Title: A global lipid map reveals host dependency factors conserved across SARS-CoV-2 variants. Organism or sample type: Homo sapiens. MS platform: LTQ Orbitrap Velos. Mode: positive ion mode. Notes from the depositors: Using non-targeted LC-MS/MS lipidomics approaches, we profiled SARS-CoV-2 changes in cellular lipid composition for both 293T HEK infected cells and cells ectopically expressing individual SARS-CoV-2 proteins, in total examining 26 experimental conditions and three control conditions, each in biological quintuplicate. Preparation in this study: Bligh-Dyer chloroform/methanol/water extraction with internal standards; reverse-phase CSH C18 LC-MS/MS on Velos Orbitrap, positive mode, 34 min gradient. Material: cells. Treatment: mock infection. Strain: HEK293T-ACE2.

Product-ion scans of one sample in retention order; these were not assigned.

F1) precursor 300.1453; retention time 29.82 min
81.0413  0.03; 111.1235  0.02; 128.1237  0.07; 149.1667  0.05; 153.1586  0.08; 159.1851  0.02; 168.1321  0.16; 190.1800  0.06; 202.1167  0.03; 213.2603  0.02; 226.0047  0.03; 237.2838  0.04; 240.0138  0.39; 241.0963  0.27; 243.2704  0.20; 244.0818  0.11; 264.2190  0.10; 268.1743  0.04; 272.1096  0.05; 282.3526  0.39; 283.2241  1.00

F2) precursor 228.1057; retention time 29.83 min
86.0518  0.05; 99.1306  0.04; 125.1666  0.03; 134.0394  0.02; 138.0977  0.04; 152.1256  0.04; 159.1772  0.04; 168.0754  0.19; 170.0992  0.12; 175.1704  0.05; 182.0152  0.22; 182.9554  0.02; 185.0268  0.03; 186.1862  0.15; 186.9059  1.00; 208.9715  0.05; 210.1624  0.44; 211.0718  0.47

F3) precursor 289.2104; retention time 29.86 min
88.0854  0.55; 99.0391  0.19; 146.9222  0.06; 156.9591  0.13; 166.2096  0.03; 171.1090  0.09; 176.1078  0.06; 177.2020  0.08; 191.2204  0.17; 207.0808  0.49; 228.1087  0.25; 229.0275  0.32; 244.2530  0.14; 253.2130  0.10; 271.1677  1.00

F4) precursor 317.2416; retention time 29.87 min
107.0812  0.07; 117.0933  0.06; 133.1191  0.15; 143.1544  0.10; 163.1017  0.03; 175.0692  0.18; 188.1391  0.22; 189.0976  0.15; 199.1086  0.05; 201.1500  0.33; 211.1125  0.13; 213.0629  0.09; 217.2306  0.23; 227.0246  0.05; 230.0865  0.07; 233.1235  0.26; 238.9837  0.17; 240.2666  0.08; 255.2289  0.43; 256.8946  0.04; 261.1964  0.05; 271.3152  0.75; 275.0224  0.06; 275.9674  0.24; 281.0964  0.02; 289.3509  0.19; 299.2043  1.00; 300.2338  0.53

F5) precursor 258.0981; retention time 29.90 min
95.1118  0.01; 146.1327  0.01; 166.1112  0.01; 206.2235  0.01; 207.8721  0.01; 258.0983  1.00

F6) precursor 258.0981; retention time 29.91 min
129.1504  0.18; 133.0258  0.11; 137.1507  0.35; 141.1742  0.16; 156.0284  0.07; 172.0874  0.23; 181.9786  0.31; 197.9733  1.00; 199.0157  0.43; 200.0953  0.42; 202.1155  0.11; 212.2293  0.10; 212.8882  0.15; 220.2120  0.12; 223.1069  0.09; 227.0907  0.35; 230.2230  0.30; 241.2260  0.56

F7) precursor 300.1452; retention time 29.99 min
91.1264  0.04; 100.0525  0.04; 106.0201  0.05; 117.0555  0.06; 124.1331  0.13; 128.1276  0.17; 139.1530  0.15; 142.1094  0.05; 145.1346  0.23; 199.0546  0.17; 200.1914  0.09; 226.7857  0.12; 236.2355  0.06; 239.9499  0.09; 241.0612  0.07; 242.1945  0.11; 244.1560  0.11; 245.0377  0.04; 247.1904  0.07; 254.1789  0.19; 257.0955  0.05; 259.0726  0.02; 264.2881  0.10; 282.2595  1.00; 283.2351  0.78

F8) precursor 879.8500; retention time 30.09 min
221.0745  0.25; 439.3973  0.16; 443.4371  0.07; 449.8708  0.07; 532.2902  0.08; 577.4389  0.12; 578.6606  0.05; 579.7039  0.18; 580.6099  1.00; 595.1851  0.29; 596.1245  0.26; 606.6951  0.23; 744.2766  0.23; 847.5875  0.54; 862.6944  0.48

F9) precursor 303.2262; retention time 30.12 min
98.0524  0.05; 102.1382  0.65; 147.1259  0.06; 153.0258  0.09; 161.1756  0.06; 171.1762  0.05; 179.0240  0.11; 186.1215  0.07; 193.1745  0.07; 197.1158  0.07; 199.1053  0.05; 212.2246  0.09; 231.1791  0.06; 243.0384  0.30; 245.2446  0.14; 257.2439  0.43; 258.0981  0.10; 259.2411  0.18; 285.2415  1.00; 286.0872  0.54

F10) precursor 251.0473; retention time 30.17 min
97.1221  0.06; 101.1112  0.02; 107.0593  0.05; 123.1164  0.02; 127.0390  0.04; 132.1445  0.28; 134.1055  0.34; 137.1150  0.07; 145.1084  0.05; 149.0300  0.04; 159.0367  0.08; 173.1415  0.05; 177.1825  0.03; 194.1776  0.11; 205.2518  0.08; 223.7497  0.06; 233.2025  1.00; 234.1125  0.08

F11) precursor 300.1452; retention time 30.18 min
82.9971  0.03; 99.1147  0.03; 111.1526  0.04; 117.1550  0.02; 128.1219  0.06; 142.1721  0.03; 151.1685  0.02; 159.1684  0.07; 201.0764  0.06; 218.0314  0.05; 222.2486  0.04; 223.2085  0.02; 226.2274  0.08; 227.2519  0.04; 240.2431  0.13; 242.1833  0.05; 247.2105  0.06; 254.2061  0.03; 255.2303  0.09; 264.2976  0.04; 265.1855  0.09; 281.2944  0.02; 282.2978  0.41; 283.1961  1.00

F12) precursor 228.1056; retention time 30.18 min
97.0964  0.04; 101.1008  0.02; 129.0858  0.11; 142.1070  0.09; 158.1384  0.13; 169.1258  0.13; 182.1060  0.33; 184.0800  0.07; 186.1374  0.14; 186.9839  1.00; 192.1714  0.08; 193.2192  0.22; 200.1230  0.05; 209.1903  0.17; 210.1408  0.25; 211.1118  0.60
